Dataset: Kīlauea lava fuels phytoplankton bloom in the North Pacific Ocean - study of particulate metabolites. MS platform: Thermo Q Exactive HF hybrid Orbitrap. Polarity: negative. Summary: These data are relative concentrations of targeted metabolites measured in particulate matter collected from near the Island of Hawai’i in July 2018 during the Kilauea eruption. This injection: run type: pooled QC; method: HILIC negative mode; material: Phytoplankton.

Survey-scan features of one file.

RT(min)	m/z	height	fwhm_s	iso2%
15.87	92.0495	1.2e5	37	-
15.87	400.8072	1.1e5	13	-
15.87	238.8783	9.1e4	15	-
15.87	336.8468	8.6e4	21	-
15.87	87.0076	7.6e4	13	-
15.87	339.7969	7.5e4	11	-
15.89	197.8850	3.2e5	30	-
15.89	159.8931	3.1e5	14	-
15.89	143.9147	2.2e5	15	-
15.89	161.8933	1.8e5	16	-
15.89	320.8067	1.7e5	15	-
15.89	238.8499	1.2e5	10	-
15.91	322.8077	2.9e5	17	-
15.91	352.8119	2.2e5	45	-
15.91	392.8071	1.9e5	14	-
15.91	240.8497	1.6e5	18	-
15.91	324.8099	1.2e5	18	-
15.91	334.7981	1.0e5	14	-
15.91	241.8510	9.6e4	18	-
15.91	107.0491	8.2e4	24	-
15.91	176.9321	8.1e4	9	-
15.92	160.8920	3.0e5	17	-
15.92	156.8941	2.8e5	15	-
15.92	61.0019	2.6e5	12	-
15.92	242.8503	2.4e5	17	-
15.92	395.8059	2.4e5	13	-
15.92	239.8507	1.8e5	16	-
15.92	60.9572	1.6e5	28	-
15.92	311.8565	1.1e5	4	-
15.92	368.7891	9.2e4	28	-
15.92	308.8557	6.8e4	11	-
15.92	409.7865	5.9e4	7	-
15.94	396.8048	1.9e5	18	-
15.94	394.8051	1.7e5	21	-
15.94	158.8924	1.5e5	16	-
15.94	61.0094	1.1e5	20	-
15.94	315.8286	1.0e5	13	-
15.94	309.8565	9.0e4	15	-
15.94	129.0547	8.7e4	54	-
15.94	103.0390	7.2e4	13	-
15.95	60.9671	2.8e5	7	-
15.95	164.8948	1.7e5	17	-
15.95	235.8706	1.3e5	41	-
15.95	338.7958	1.0e5	14	-
15.95	336.7966	7.5e4	7	-
15.97	398.8053	2.5e5	17	-
15.97	397.8059	1.3e5	18	-
15.99	60.8696	3.0e5	10	-
15.99	227.7469	1.1e5	13	-
15.99	60.9783	8.6e4	12	-
15.99	61.0233	6.7e4	10	-
16.00	241.8699	8.9e4	13	-
16.02	292.8433	1.5e5	33	-
16.02	256.8772	1.2e5	64	-
16.02	121.0434	5.2e4	5	-
16.03	252.9150	8.9e4	16	-
16.03	84.0079	6.7e4	8	-
16.03	274.8516	6.3e4	7	-
16.03	117.0910	5.4e4	7	-
16.05	61.0087	1.1e5	25	-
16.05	60.9740	9.9e4	27	-
16.05	134.8964	6.4e4	11	-
16.07	272.8549	2.5e5	55	-
16.07	374.7942	1.1e5	30	-
16.08	386.0344	1.2e5	9	-
16.08	196.9033	7.9e4	33	-
16.08	303.8277	6.7e4	7	-
16.10	83.0240	3.4e5	9	-
16.10	109.0397	3.1e5	6	-
16.10	156.9957	8.1e4	19	-
16.10	111.0189	6.5e4	19	-
16.11	132.0558	2.7e5	12	-
16.11	91.0290	1.8e5	11	-
16.11	135.8939	1.4e5	71	-
16.11	233.1545	8.9e4	15	-
16.11	283.6297	8.3e4	98	-
16.11	354.8083	7.4e4	18	-
16.11	132.8992	7.1e4	19	-
16.11	96.9764	6.8e4	16	-
16.11	166.0504	5.3e4	11	-
16.13	139.9743	8.2e4	8	-
16.13	228.0700	7.4e4	14	-
16.15	214.8328	8.3e4	34	-
16.16	254.8569	9.1e4	52	-
16.16	232.8819	7.7e4	8	-
16.18	238.8789	9.3e4	23	-
16.18	332.8384	7.1e4	16	-
16.19	214.0805	2.5e5	67	-
16.19	295.8389	8.1e4	6	-
16.21	60.9632	7.9e4	11	-
16.23	316.8906	1.3e5	33	-
16.23	85.0284	8.4e4	59	-
16.23	206.1630	6.5e4	6	-
16.24	195.9055	2.7e5	44	-
16.24	125.8991	2.3e5	16	-
16.24	105.9349	1.0e5	30	-
16.26	115.0754	3.1e5	62	-
16.26	272.8838	2.0e5	25	-
16.26	284.2682	1.4e5	14	-
16.26	61.0096	1.1e5	14	-
16.28	60.8695	3.6e5	7	-
16.29	103.0390	8.2e4	23	-
16.31	61.0270	1.9e5	62	-
16.31	312.8475	1.0e5	28	-
16.31	212.8345	8.6e4	19	-
16.33	216.8536	1.5e5	46	-
16.34	107.0492	1.0e5	23	-
16.34	98.0236	9.2e4	51	-
16.34	84.0079	5.9e4	11	-
16.36	94.9631	1.1e5	14	-
16.36	92.9588	9.8e4	64	-
16.36	212.8725	6.0e4	13	-
16.37	336.8465	6.9e4	13	-
16.37	118.9317	4.5e4	13	-
16.39	61.1147	3.5e5	34	-
16.41	60.9475	1.8e5	19	-
16.41	60.9746	1.3e5	21	-
16.41	91.0290	1.1e5	9	-
16.42	61.0087	1.0e5	27	-
16.42	227.2013	6.3e4	11	-
16.42	157.0864	6.0e4	11	-
16.44	87.0076	9.0e4	42	-
16.44	250.9011	5.3e4	11	-
16.45	60.8693	3.1e5	4	-
16.47	292.8436	8.6e4	16	-
16.47	60.9785	8.4e4	28	-
16.49	192.9104	1.3e5	47	-
16.50	132.9834	1.6e5	34	-
16.50	84.0079	7.2e4	17	-
16.52	125.8990	2.8e5	20	-
16.52	100.9249	7.7e4	15	-
16.54	76.9902	2.2e5	123	-
16.54	233.1546	9.2e4	26	-
16.55	199.1700	8.1e4	19	-
16.57	227.7487	1.3e5	38	-
16.57	270.8968	5.8e4	11	-
16.57	276.8802	5.0e4	9	-
16.62	109.0397	2.1e5	16	-
16.62	91.0290	1.4e5	10	-
16.62	151.0394	6.6e4	12	-
16.63	236.8705	6.7e4	8	-
16.63	228.0700	5.7e4	6	-
16.65	152.0346	9.2e4	31	-
16.65	149.0084	8.0e4	51	-
16.65	227.2016	6.4e4	14	-
16.65	150.9586	5.8e4	8	-
16.70	138.9368	8.1e4	21	-
16.70	107.0492	6.6e4	11	-
16.73	89.0233	8.3e4	31	-
16.73	212.9055	5.5e4	13	-
16.75	227.7463	1.3e5	32	-
16.77	109.9410	1.3e5	21	-
16.77	180.9120	8.4e4	29	-
16.80	176.9321	1.3e5	64	-
16.80	60.9764	8.7e4	34	-
16.80	103.0390	7.9e4	23	-
16.80	254.8568	7.4e4	19	-
16.80	133.0174	5.7e4	13	-
16.81	60.9475	1.6e5	18	-
16.81	250.9008	6.2e4	12	-
16.83	214.8326	1.1e5	25	-
16.86	250.1451	7.2e4	8	-
16.86	111.0189	4.8e4	6	-
16.88	125.8991	3.2e5	240	-
16.88	60.9786	1.1e5	14	-
16.88	61.0041	1.1e5	15	-
16.88	233.1546	5.7e4	6	-
16.88	133.9842	4.9e4	6	-
16.91	107.0491	8.0e4	11	-
16.94	61.0360	1.3e5	11	-
16.94	60.9739	1.2e5	44	-
16.94	138.9367	8.9e4	14	-
16.94	61.0103	8.4e4	19	-
16.96	212.8344	1.1e5	28	-
16.96	238.8789	8.1e4	13	-
16.96	79.9562	7.5e4	13	-
16.97	103.0390	6.7e4	17	-
16.99	152.0346	1.0e5	13	-
16.99	132.8670	9.1e4	12	-
16.99	164.9345	8.2e4	28	-
16.99	140.9647	5.3e4	12	-
17.01	61.0271	1.9e5	21	-
17.01	242.8732	8.1e4	15	-
17.01	166.0503	6.8e4	8	-
17.02	60.9671	3.1e5	10	-
17.02	61.0174	3.1e5	7	-
17.02	288.8324	9.6e4	38	-
17.02	107.9331	6.3e4	15	-
17.02	256.8770	6.1e4	10	-
17.04	226.8855	1.6e5	75	-
17.06	348.8698	3.3e5	25	-
17.06	199.1700	9.5e4	15	-
17.06	233.1546	7.7e4	12	-
17.07	346.8723	3.5e5	26	-
17.07	339.9046	3.4e5	33	-
17.07	129.0547	7.9e4	25	-
17.09	214.0804	2.2e5	25	-
17.09	138.9135	5.4e4	10	-
17.10	60.9672	3.1e5	11	-
17.10	107.0352	2.4e5	6	-
